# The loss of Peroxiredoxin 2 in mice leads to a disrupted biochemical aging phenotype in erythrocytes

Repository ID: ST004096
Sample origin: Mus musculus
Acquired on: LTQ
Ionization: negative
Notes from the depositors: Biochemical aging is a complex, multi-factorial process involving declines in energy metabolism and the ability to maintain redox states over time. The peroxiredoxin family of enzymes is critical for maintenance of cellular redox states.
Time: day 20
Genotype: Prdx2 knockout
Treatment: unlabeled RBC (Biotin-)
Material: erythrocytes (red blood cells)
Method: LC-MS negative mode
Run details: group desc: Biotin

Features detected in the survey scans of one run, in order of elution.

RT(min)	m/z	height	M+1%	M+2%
5.47	805.7	2.8e3	-	-
5.47	378.3	1.4e4	-	-
5.47	362.4	5.9e3	-	-
5.47	144.3	5.7e3	-	-
5.47	651.7	5.0e3	-	-
5.47	643.6	4.8e3	-	-
5.47	690.4	4.7e3	-	-
5.47	412.3	4.4e3	-	-
5.47	849.0	3.9e3	-	-
5.47	206.2	2.6e3	-	-
5.48	454.3	1.2e4	-	-
5.48	704.4	8.5e3	-	-
5.48	826.5	7.1e3	-	-
5.48	432.5	5.6e3	-	-
5.48	624.6	5.6e3	-	-
5.48	837.3	5.4e3	-	-
5.48	487.2	5.3e3	-	-
5.48	880.4	2.6e3	-	-
5.49	646.2	1.4e4	-	-
5.49	600.7	1.3e4	-	-
5.49	399.2	1.2e4	-	-
5.49	132.2	1.1e4	-	-
5.49	607.0	1.1e4	-	-
5.49	344.2	1.0e4	-	-
5.49	469.3	9.8e3	-	-
5.49	524.4	9.0e3	-	-
5.49	556.8	9.0e3	-	-
5.49	495.4	8.4e3	-	-
5.49	791.4	7.9e3	-	-
5.49	308.4	7.5e3	-	-
5.49	470.3	7.3e3	-	-
5.49	804.8	6.9e3	-	-
5.49	138.2	6.4e3	-	-
5.49	674.5	6.4e3	-	-
5.49	429.7	5.7e3	-	-
5.49	602.3	5.7e3	-	-
5.49	903.6	5.1e3	-	-
5.49	732.5	4.8e3	-	-
5.49	696.4	4.5e3	-	-
5.49	818.6	1.2e4	-	-
